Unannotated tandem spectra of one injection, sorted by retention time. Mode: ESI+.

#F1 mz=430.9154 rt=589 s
# mass/charge,int
90.975,36
91.982,7
158.965,34
162.998,5
226.950,100
293.212,6
295.116,9
296.158,6
297.028,6
365.134,12
427.292,7
428.305,25
429.216,9
429.286,19

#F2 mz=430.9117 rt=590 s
# mass/charge,int
90.975,25
158.964,26
166.102,5
170.031,5
203.103,5
226.894,6
226.951,100
295.895,12
368.250,5
415.222,6
428.233,6
428.303,16
429.200,9
429.282,40

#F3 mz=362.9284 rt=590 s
# mass/charge,int
82.945,7
90.976,100
148.012,8
158.960,38
226.951,85
227.956,11
233.010,7
236.094,8
241.099,7
295.898,7
318.867,7
360.236,7
361.149,32
361.191,7

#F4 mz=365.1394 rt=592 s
# mass/charge,int
87.979,2
90.977,16
113.060,1
123.043,2
158.964,9
162.998,2
173.985,2
213.986,2
226.952,7
249.100,1
298.989,3
363.245,2
363.289,2
365.137,100

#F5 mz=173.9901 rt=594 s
# mass/charge,int
149.067,37
161.096,27
173.987,100

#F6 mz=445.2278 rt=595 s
# mass/charge,int
179.066,11
202.085,10
233.023,9
258.096,10
263.951,13
276.034,9
276.938,8
309.132,8
331.943,17
341.198,9
345.152,8
399.235,24
443.250,24
443.335,100

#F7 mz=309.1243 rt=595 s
# mass/charge,int
90.983,58
107.974,60
155.080,60
169.039,45
195.970,65
209.081,40
219.058,44
237.111,44
263.964,61
288.068,42
293.129,48
307.096,66
307.149,100
307.192,55

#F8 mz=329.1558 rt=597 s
# mass/charge,int
90.972,9
105.004,6
137.055,7
149.059,12
158.961,9
183.054,7
187.084,6
193.995,9
195.971,6
251.101,8
255.110,6
301.159,6
327.129,5
329.159,100

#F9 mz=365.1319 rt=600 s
# mass/charge,int
80.950,1
90.977,11
93.031,2
129.981,1
158.965,5
162.995,2
226.950,10
228.966,2
231.061,2
233.107,1
248.101,1
250.181,1
363.183,2
365.137,100

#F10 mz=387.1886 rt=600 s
# mass/charge,int
123.043,14
131.005,14
168.024,15
169.031,21
208.046,16
232.975,14
251.004,14
328.322,19
341.194,19
343.136,18
385.179,27
385.226,16
385.257,100
385.293,33

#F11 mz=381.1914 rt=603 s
# mass/charge,int
87.049,24
89.058,20
93.057,20
104.003,19
121.062,32
124.972,19
154.077,20
169.037,18
229.035,20
233.022,19
243.938,22
312.942,20
332.950,24
381.193,100

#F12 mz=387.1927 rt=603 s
# mass/charge,int
103.952,5
148.011,8
157.081,6
169.036,6
173.020,6
184.975,6
185.132,5
218.920,6
223.137,6
385.157,6
385.210,11
385.253,28
385.280,17
387.197,100

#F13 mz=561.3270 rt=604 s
# mass/charge,int
103.017,5
123.086,5
158.964,10
195.967,5
197.078,5
263.250,7
305.161,7
336.720,7
457.272,9
500.757,9
559.288,5
559.380,63
559.518,51
561.324,100

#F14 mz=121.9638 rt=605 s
# mass/charge,int
81.044,5
121.967,100

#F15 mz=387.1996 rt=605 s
# mass/charge,int
80.945,9
90.975,6
121.064,6
173.993,6
175.002,6
191.016,11
325.909,7
341.191,26
348.926,9
359.168,8
385.178,14
385.258,31
385.299,10
387.200,100

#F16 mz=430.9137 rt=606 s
# mass/charge,int
90.975,51
101.068,6
144.985,6
158.966,20
226.950,100
227.951,8
253.184,6
259.055,5
301.196,6
361.173,5
362.955,12
428.308,12
429.157,6
429.280,31

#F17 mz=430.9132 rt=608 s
# mass/charge,int
90.975,35
91.028,7
139.081,6
158.922,6
158.965,29
173.017,8
191.000,6
191.068,6
195.974,6
226.951,100
229.105,6
428.309,21
429.281,37
429.313,30

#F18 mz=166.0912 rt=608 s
# mass/charge,int
84.043,15
107.059,2
109.075,2
120.083,2
123.990,2
124.087,100
125.079,9
126.080,2
137.072,2
138.136,2
148.084,8
149.076,4
151.007,2
164.085,2

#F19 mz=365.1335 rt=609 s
# mass/charge,int
81.069,2
90.976,13
97.061,2
158.964,6
162.996,3
179.070,2
193.089,2
226.948,7
265.150,2
293.179,2
320.863,2
363.175,3
363.216,2
365.135,100

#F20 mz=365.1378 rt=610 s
# mass/charge,int
90.977,11
158.963,10
162.997,2
183.063,2
188.086,2
193.079,2
202.898,2
226.953,12
249.108,2
265.122,2
291.160,2
295.892,2
298.983,3
365.136,100

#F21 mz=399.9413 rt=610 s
# mass/charge,int
80.949,52
139.077,67
147.016,47
209.082,60
210.986,47
211.094,60
219.051,47
223.121,66
226.949,100
263.081,47
295.977,50
355.193,45
360.992,47
398.309,53

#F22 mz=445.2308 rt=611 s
# mass/charge,int
128.955,10
195.970,8
226.953,13
233.021,12
263.959,10
309.033,11
315.093,8
331.945,18
345.174,9
399.225,8
443.204,8
443.243,21
443.285,17
443.338,100

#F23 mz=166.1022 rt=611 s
# mass/charge,int
80.947,2
81.043,4
83.057,2
84.047,2
84.109,2
107.059,5
108.062,2
123.091,2
124.086,100
125.076,2
138.106,3
148.084,7
149.077,1

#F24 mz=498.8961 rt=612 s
# mass/charge,int
80.024,8
87.044,17
90.975,38
158.964,25
226.951,100
294.947,10
305.147,7
317.875,8
362.930,16
363.180,8
365.138,12
474.338,8
495.747,8
497.236,10

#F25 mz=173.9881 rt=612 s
# mass/charge,int
146.094,100
157.072,65
172.115,88

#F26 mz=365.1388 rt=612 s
# mass/charge,int
90.975,14
91.981,1
135.000,2
158.965,8
159.964,2
163.000,2
209.061,1
211.091,2
226.951,19
243.093,2
307.199,2
363.173,3
363.208,3
365.135,100

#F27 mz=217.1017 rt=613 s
# mass/charge,int
80.947,12
82.945,6
90.977,8
106.073,3
119.087,2
135.056,2
175.073,4
217.103,100

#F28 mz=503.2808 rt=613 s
# mass/charge,int
163.000,76
198.087,39
204.118,43
233.031,63
234.019,49
300.812,48
356.420,41
365.140,55
399.237,69
439.201,41
457.273,40
501.272,100
501.324,91
501.390,61

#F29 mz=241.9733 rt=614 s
# mass/charge,int
81.071,43
85.960,20
90.972,33
107.964,100
131.059,21
152.961,21
158.962,26
173.991,52
175.959,25
184.989,23
195.974,94
198.089,37
201.099,33
204.141,37

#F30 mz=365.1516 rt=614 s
# mass/charge,int
90.976,97
145.029,12
155.070,12
158.965,73
221.114,11
226.950,100
227.956,23
231.058,12
233.081,11
292.020,13
295.146,12
298.966,15
302.005,13
303.191,19

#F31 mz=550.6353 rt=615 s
# mass/charge,int
162.101,8
177.088,6
191.015,10
265.105,7
280.934,11
284.808,5
297.001,6
298.345,7
345.158,8
405.228,6
413.888,6
547.217,6
547.287,5
550.631,100

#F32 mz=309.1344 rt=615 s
# mass/charge,int
152.963,51
163.061,54
173.012,40
175.069,34
195.115,31
239.080,31
253.093,36
253.133,31
261.144,36
263.960,33
267.045,39
293.124,31
307.155,100
307.193,91

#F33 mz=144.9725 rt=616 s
# mass/charge,int
121.966,100
122.969,1
123.965,7
131.962,10
132.962,2

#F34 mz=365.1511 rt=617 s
# mass/charge,int
90.976,36
128.952,10
139.040,9
158.938,7
158.963,41
170.961,12
209.957,8
215.040,9
226.952,100
257.135,8
306.168,8
319.039,8
322.166,8
363.145,12

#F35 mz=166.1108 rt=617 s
# mass/charge,int
81.033,2
81.043,2
83.063,3
84.030,2
84.046,4
107.058,5
123.057,2
124.087,100
125.077,7
125.093,8
138.093,2
148.084,7
149.085,3
150.072,2

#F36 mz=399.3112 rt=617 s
# mass/charge,int
177.050,5
183.054,7
195.968,4
226.949,4
239.084,5
311.727,6
329.155,7
331.005,5
343.187,4
370.122,4
379.322,4
380.037,4
397.163,7
399.308,100

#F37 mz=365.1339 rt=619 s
# mass/charge,int
90.976,15
140.901,2
158.964,13
184.889,3
195.976,2
226.952,24
244.105,2
295.898,2
298.984,3
305.141,3
347.166,2
363.170,2
363.221,3
365.135,100

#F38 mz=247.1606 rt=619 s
# mass/charge,int
83.050,5
107.057,5
123.077,6
124.085,100
125.090,6
129.090,5
134.068,5
165.113,6
186.008,9
188.142,6
189.100,6
190.116,5
206.144,5
207.132,5

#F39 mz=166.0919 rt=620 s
# mass/charge,int
80.948,4
83.059,6
108.079,2
120.082,2
124.052,4
124.087,100
125.087,14
148.087,13
149.082,4
151.010,3

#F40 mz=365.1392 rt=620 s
# mass/charge,int
90.977,13
123.045,1
147.016,1
158.963,13
162.998,2
165.114,1
180.232,2
181.081,3
195.965,1
226.948,11
231.061,1
363.150,2
363.179,3
365.135,100

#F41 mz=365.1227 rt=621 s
# mass/charge,int
90.975,91
158.962,99
162.996,15
166.043,8
195.968,9
196.101,8
226.951,100
227.008,10
231.058,12
269.809,9
295.012,8
296.157,8
320.862,8
363.223,12

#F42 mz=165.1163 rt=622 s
# mass/charge,int
83.061,10
84.043,4
107.059,3
123.087,7
124.086,100
125.081,11
147.091,6
148.089,9
163.115,3
165.113,50

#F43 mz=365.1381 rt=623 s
# mass/charge,int
90.976,15
91.962,2
123.045,2
158.964,13
178.015,2
220.998,2
226.951,13
227.936,2
231.057,2
293.177,2
348.367,2
361.909,2
363.179,2
365.136,100

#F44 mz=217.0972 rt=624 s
# mass/charge,int
80.947,100
90.977,27
137.987,21
171.871,25
173.081,21
173.987,25
176.117,54

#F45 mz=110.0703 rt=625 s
# mass/charge,int
100.947,5
106.011,10
110.072,100

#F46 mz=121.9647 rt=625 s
# mass/charge,int
81.046,7
108.058,3
121.966,100

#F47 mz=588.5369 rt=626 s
# mass/charge,int
90.977,95
165.086,54
207.955,51
221.159,60
233.033,100
263.973,53
295.144,56
300.951,49
325.955,54
365.145,86
377.984,49
433.124,51
494.889,88
586.255,54

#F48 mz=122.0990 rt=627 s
# mass/charge,int
82.066,100
103.955,90

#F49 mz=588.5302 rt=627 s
# mass/charge,int
101.072,7
127.084,8
150.806,8
163.986,7
195.963,10
263.958,13
319.007,10
331.943,10
365.139,7
368.946,7
494.911,18
585.523,14
586.493,8
588.526,100

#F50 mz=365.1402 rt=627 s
# mass/charge,int
86.096,1
90.976,10
106.052,2
158.964,10
184.883,1
226.953,11
249.109,1
267.701,2
283.001,2
285.838,2
322.973,1
325.959,2
363.191,2
365.136,100

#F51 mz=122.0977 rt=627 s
# mass/charge,int
83.060,8
122.096,100

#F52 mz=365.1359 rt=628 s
# mass/charge,int
90.976,13
158.961,9
165.081,1
170.031,2
184.107,1
226.951,15
230.983,1
249.111,1
294.937,1
336.135,1
347.178,1
363.129,1
363.171,2
365.135,100

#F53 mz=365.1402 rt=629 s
# mass/charge,int
90.977,7
121.061,1
123.045,1
158.966,10
170.030,1
226.951,14
229.111,1
237.107,1
293.138,1
296.895,1
298.964,1
363.175,1
363.208,2
365.135,100

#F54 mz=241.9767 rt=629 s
# mass/charge,int
85.102,68
107.966,100
148.080,63
156.056,63
158.961,84
173.984,79
183.088,82
195.972,63
198.118,58
199.002,58
205.118,50
240.127,76

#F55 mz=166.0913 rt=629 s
# mass/charge,int
83.058,2
84.043,3
106.065,3
107.010,2
107.058,3
109.002,3
109.084,5
122.088,2
124.059,4
124.087,100
125.076,7
148.089,3
151.005,2

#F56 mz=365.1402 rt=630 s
# mass/charge,int
90.976,11
158.962,11
204.104,1
226.950,13
227.957,1
228.956,1
230.992,1
243.101,2
277.145,1
305.145,1
363.141,2
363.190,1
363.210,1
365.136,100

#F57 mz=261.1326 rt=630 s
# mass/charge,int
90.977,21
126.028,34
137.077,8
148.016,10
158.964,5
176.037,4
233.079,8
261.130,100

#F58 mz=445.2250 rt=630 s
# mass/charge,int
147.006,10
158.965,14
195.965,10
213.980,12
235.129,11
263.956,14
331.947,18
389.163,13
399.200,11
399.236,15
442.394,12
443.196,10
443.236,24
443.332,100

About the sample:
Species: Homo sapiens
Acquired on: impact
Preparation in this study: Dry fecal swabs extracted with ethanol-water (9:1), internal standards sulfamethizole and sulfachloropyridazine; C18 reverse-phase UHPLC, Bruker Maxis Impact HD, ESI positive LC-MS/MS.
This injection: material: feces; time: day 6; extract: ethanol-water (9:1); method: C18 reverse phase, ESI positive, Maxis Impact HD; clinical group: healthy
Study: Malawi Legume Study
